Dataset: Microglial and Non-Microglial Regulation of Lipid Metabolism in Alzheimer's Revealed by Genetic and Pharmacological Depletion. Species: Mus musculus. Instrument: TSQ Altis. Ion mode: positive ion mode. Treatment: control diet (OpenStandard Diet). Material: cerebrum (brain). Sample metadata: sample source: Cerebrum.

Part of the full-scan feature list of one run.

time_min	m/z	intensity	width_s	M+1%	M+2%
6.04	869.7	5.2e5	10	-	-
6.04	673.2	4.1e5	25	-	-
6.04	957.5	2.5e5	20	-	-
6.04	892.4	2.3e5	8	-	-
6.04	948.1	2.2e5	10	-	-
6.05	637.0	5.3e5	3	-	-
6.05	637.8	4.5e5	5	-	-
6.05	638.5	2.9e5	17	-	-
6.05	971.6	2.2e5	11	-	-
6.05	911.0	2.1e5	18	-	-
6.07	945.8	4.5e5	9	-	-
6.07	635.5	4.2e5	9	66	-
6.07	945.2	2.2e5	14	-	-
6.07	949.4	2.1e5	8	-	-
6.08	684.5	4.0e5	10	-	-
6.08	880.6	3.7e5	26	-	-
6.08	882.8	3.4e5	10	-	-
6.08	881.2	3.1e5	12	-	-
6.08	937.2	2.1e5	30	-	-
6.08	686.8	2.1e5	6	-	-
6.08	643.0	2.1e5	16	-	-
6.09	920.5	3.3e5	14	-	-
6.11	958.8	2.6e5	14	89	-
6.11	905.7	2.5e5	54	-	-
6.11	639.1	2.3e5	7	-	-
6.11	888.3	2.2e5	6	-	-
6.12	992.9	2.8e5	8	-	-
6.12	729.2	2.3e5	40	-	-
6.13	664.9	4.4e5	4	-	-
6.13	993.6	3.1e5	10	84	-
6.13	943.9	2.2e5	11	-	-
6.13	887.1	2.2e5	6	-	-
6.13	887.8	2.1e5	11	-	-
6.15	719.7	5.5e5	6	-	-
6.15	873.7	2.6e5	18	-	-
6.15	721.1	2.5e5	12	-	-
6.15	870.9	2.2e5	21	-	-
6.15	879.9	2.1e5	8	-	-
6.16	941.6	2.7e5	8	-	-
6.16	640.0	2.5e5	9	-	-
6.16	930.7	2.3e5	8	-	-
6.16	986.9	2.3e5	24	-	-
6.16	864.5	2.2e5	8	68	-
6.17	616.5	7.5e5	4	-	-
6.17	923.7	2.5e5	27	-	-
6.17	907.5	2.1e5	22	-	-
6.17	944.5	2.0e5	12	-	-
6.19	855.7	9.3e5	4	-	-
6.19	829.0	2.7e5	12	-	-
6.19	992.3	2.4e5	14	-	-
6.19	998.0	2.4e5	81	-	-
6.19	925.6	2.1e5	27	-	-
6.20	634.5	5.8e5	4	-	-
6.20	963.6	4.4e5	4	60	-
6.20	635.6	3.8e5	4	61	-
6.20	955.7	2.3e5	24	-	-
6.20	940.9	2.2e5	16	-	-
6.20	649.5	2.1e5	25	-	-
6.21	652.9	5.1e5	4	-	-
6.21	655.0	2.1e5	16	-	-
6.21	957.9	2.1e5	12	-	-
6.21	826.1	2.1e5	10	-	-
6.21	962.4	2.1e5	30	-	-
6.21	676.0	2.0e5	17	-	-
6.23	617.5	8.5e5	10	-	-
6.23	746.8	5.2e5	6	-	-
6.23	966.9	3.0e5	10	-	-
6.23	967.5	2.9e5	6	-	-
6.23	969.0	2.8e5	54	-	-
6.24	852.6	7.6e5	3	-	-
6.24	858.0	2.8e5	9	-	-
6.24	731.0	2.7e5	6	-	-
6.25	870.2	2.0e5	13	-	-
6.27	721.5	4.8e5	23	-	-
6.27	984.6	3.9e5	6	74	-
6.27	945.3	2.4e5	4	-	-
6.27	716.0	2.3e5	6	-	-
6.28	700.6	9.5e5	3	-	-
6.28	880.9	3.8e5	4	-	-
6.28	830.9	3.7e5	8	-	-
6.28	881.8	3.7e5	26	-	-
6.28	883.8	3.1e5	11	-	-
6.28	861.4	2.6e5	11	-	-
6.28	902.8	2.5e5	11	-	-
6.28	969.6	2.4e5	15	-	-
6.28	958.9	2.1e5	6	-	-
6.28	657.1	2.1e5	9	-	-
6.29	733.5	8.4e5	6	-	-
6.29	972.9	3.4e5	13	82	-
6.29	912.3	2.4e5	26	-	-
6.29	866.5	2.3e5	18	-	-
6.29	975.7	2.2e5	10	-	-
6.31	937.9	4.5e5	5	-	-
6.31	852.3	2.7e5	5	-	-
6.31	617.3	2.1e5	6	-	-
6.32	973.3	3.9e5	3	-	-
6.32	665.2	2.2e5	18	-	-
6.33	893.7	5.7e5	3	-	-
6.33	958.5	2.4e5	22	-	-
6.33	905.3	2.2e5	22	-	-
6.35	912.0	6.1e5	7	-	-
6.35	621.1	5.5e5	4	-	-
6.35	927.3	2.6e5	6	-	-
6.35	995.8	2.3e5	31	-	-
6.36	673.0	3.9e5	7	-	-
6.36	921.5	3.9e5	10	-	-
6.36	971.2	2.6e5	22	-	-
6.36	705.2	2.6e5	11	-	-
6.36	867.1	2.2e5	25	-	-
6.37	891.8	3.5e5	15	-	-
6.37	994.0	2.5e5	14	-	-
6.37	986.7	2.5e5	24	-	-
6.37	969.2	2.5e5	12	-	-
6.39	918.2	3.7e5	6	-	-
6.39	941.8	2.8e5	24	-	-
6.39	888.4	2.4e5	10	-	-
6.39	686.3	2.2e5	7	-	-
6.40	897.9	3.8e5	17	-	-
6.40	852.7	3.3e5	31	-	-
6.40	641.6	2.3e5	21	-	-
6.40	706.1	2.3e5	10	-	-
6.40	874.4	2.3e5	19	-	-
6.40	640.2	2.2e5	4	-	-
6.41	886.8	6.4e5	6	-	-
6.41	885.7	6.1e5	16	-	-
6.41	966.7	3.1e5	21	-	-
6.41	713.6	3.0e5	32	-	-
6.41	635.0	3.0e5	10	-	-
6.41	826.9	2.5e5	8	-	-
6.41	924.6	2.5e5	34	-	-
6.41	877.4	2.5e5	25	-	-
6.41	907.7	2.3e5	21	-	-
6.43	949.9	3.6e5	9	-	-
6.43	704.7	2.3e5	7	-	-
6.43	944.8	2.3e5	8	-	-
6.43	890.9	2.1e5	9	-	-
6.44	639.3	3.5e5	14	56	-
6.44	639.5	2.6e5	25	-	-
6.45	916.8	5.2e5	6	-	-
6.45	931.4	2.3e5	14	-	-
6.45	875.9	2.2e5	7	-	-
6.45	948.1	2.2e5	24	-	-
6.45	691.0	2.1e5	11	-	-
6.47	746.6	9.2e5	19	-	-
6.47	956.7	4.4e5	6	-	-
6.47	716.0	3.0e5	6	-	-
6.47	910.8	2.3e5	13	-	-
6.47	952.4	2.3e5	14	-	-
6.47	939.4	2.2e5	4	-	-
6.48	938.8	5.1e5	4	-	-
6.48	937.9	3.0e5	5	-	-
6.48	651.1	2.6e5	10	-	-
6.48	892.3	2.4e5	25	-	-
6.48	990.3	2.3e5	22	-	-
6.48	893.3	2.2e5	5	-	-
6.49	711.5	6.9e5	10	63	-
6.49	710.8	5.1e5	14	-	-
6.49	940.4	3.2e5	18	-	-
6.51	730.6	6.1e5	4	-	-
6.51	643.9	2.4e5	10	-	-
6.51	955.4	2.2e5	20	-	-
6.51	942.5	2.1e5	6	-	-
6.52	888.7	4.6e5	3	-	-
6.52	962.0	2.2e5	3	-	-
6.52	996.0	2.2e5	8	-	-
6.53	676.5	5.5e5	4	-	-
6.53	914.1	5.1e5	4	-	-
6.53	863.2	3.0e5	8	-	-
6.53	879.9	2.7e5	24	-	-
6.53	932.6	2.4e5	26	-	-
6.55	748.0	3.2e5	4	-	-
6.55	973.7	3.1e5	6	-	-
6.55	885.5	3.1e5	10	-	-
6.55	896.8	2.8e5	14	-	-
6.55	655.5	2.4e5	38	-	-
6.55	609.5	2.4e5	30	-	-
6.55	643.1	2.3e5	6	-	-
6.55	874.0	2.2e5	9	-	-
6.56	706.5	4.8e5	9	-	-
6.56	957.9	4.1e5	13	-	-
6.57	959.7	3.6e5	3	-	-
6.57	831.0	2.4e5	8	-	-
6.57	961.1	2.0e5	21	-	-
6.59	898.8	3.3e5	7	-	-
6.59	861.7	2.8e5	21	-	-
6.59	868.2	2.6e5	13	-	-
6.59	993.1	2.6e5	27	-	-
6.59	993.6	2.4e5	23	-	-
6.59	623.1	2.4e5	15	-	-
6.60	902.7	6.0e5	8	-	-
6.60	714.6	5.5e5	4	-	-
6.60	898.0	2.9e5	7	-	-
6.60	943.5	2.4e5	14	-	-
6.60	874.9	2.4e5	26	-	-
6.60	649.5	2.4e5	22	-	-
6.60	996.5	2.2e5	21	-	-
6.60	928.1	2.2e5	11	-	-
6.61	926.7	3.9e5	6	-	-
6.61	718.2	3.3e5	11	-	-
6.61	627.5	2.9e5	21	-	-
6.61	891.5	2.6e5	22	-	-
6.61	929.4	2.4e5	16	-	-
6.61	923.4	2.2e5	33	90	-
6.63	925.7	3.7e5	5	-	-
6.63	828.9	3.0e5	10	-	-
6.63	901.2	2.4e5	7	-	-
6.63	970.7	2.3e5	20	-	-
6.63	704.9	2.1e5	11	-	-
6.63	714.3	2.1e5	10	-	-
6.64	673.3	9.2e5	4	-	-
6.64	823.2	2.5e5	5	-	-
6.64	985.9	2.3e5	40	-	-
6.64	641.6	2.1e5	28	-	-
6.64	883.1	2.1e5	9	-	-
6.65	921.8	5.8e5	3	-	-
6.65	715.4	4.4e5	6	-	-
6.65	607.4	3.2e5	10	58	-
6.65	609.2	2.9e5	6	-	-
6.67	898.5	2.8e5	8	-	-
6.67	974.6	2.3e5	16	-	-
6.68	943.9	5.2e5	4	-	-
6.68	942.9	4.0e5	8	-	-
6.68	983.6	2.6e5	42	-	-
6.68	719.0	2.5e5	12	-	-
6.68	869.3	2.2e5	9	-	-
6.69	913.8	9.9e5	14	-	-
6.69	749.0	4.0e5	49	-	-
6.69	845.1	2.6e5	19	-	-
6.69	872.1	2.4e5	6	-	-
6.71	652.5	5.3e5	3	-	-
6.71	651.6	4.7e5	4	-	-
6.71	905.5	2.4e5	17	-	-
6.71	907.2	2.0e5	13	-	-
6.72	689.6	8.9e5	3	-	-
6.73	915.7	6.8e5	5	-	-
6.73	826.4	2.6e5	5	-	-
6.73	960.2	2.0e5	11	-	-
6.75	673.5	8.1e5	3	-	-
6.75	957.0	4.5e5	4	-	-
6.75	874.1	2.1e5	4	-	-
6.75	609.4	2.1e5	9	-	-
6.75	904.3	2.0e5	11	-	-
6.76	674.8	3.0e5	10	-	-
6.76	972.2	2.6e5	13	-	-
6.76	936.4	2.6e5	6	-	-
6.76	884.4	2.6e5	10	-	-
6.76	997.8	2.5e5	15	-	-
6.76	657.8	2.3e5	11	-	-
6.76	927.2	2.2e5	13	-	-
6.76	931.0	2.2e5	4	-	-
6.76	684.8	2.1e5	4	-	-
6.77	914.0	4.8e5	4	-	-
6.77	916.1	2.7e5	6	-	-
6.77	877.8	2.1e5	13	-	-
6.79	635.4	4.3e5	11	49	-
6.79	636.7	3.9e5	5	-	-
6.79	853.2	2.5e5	10	-	-
6.79	720.4	2.4e5	10	-	-
6.79	866.9	2.1e5	7	-	-
6.80	729.6	7.3e5	3	-	-
6.80	972.7	2.2e5	14	-	-
6.81	727.7	7.1e5	3	44	-
6.81	606.5	5.7e5	3	-	-
6.81	747.1	4.4e5	6	-	-
6.81	862.0	2.5e5	7	-	-
6.81	987.9	2.4e5	21	68	-
6.83	869.7	5.8e5	7	-	-
6.83	858.5	3.2e5	4	-	-
6.83	852.2	2.8e5	7	-	-
6.83	881.9	2.5e5	15	-	-
6.84	727.2	2.6e5	15	-	-
6.84	950.7	2.2e5	21	-	-
6.84	610.3	2.1e5	26	-	-
6.85	661.0	2.4e5	7	-	-
6.85	667.0	2.1e5	9	-	-
6.87	707.2	6.7e5	8	-	-
6.87	612.4	2.1e5	32	-	-
6.88	657.5	9.9e5	4	-	-
6.92	853.6	6.2e5	7	-	-
6.93	871.0	2.5e5	6	-	-
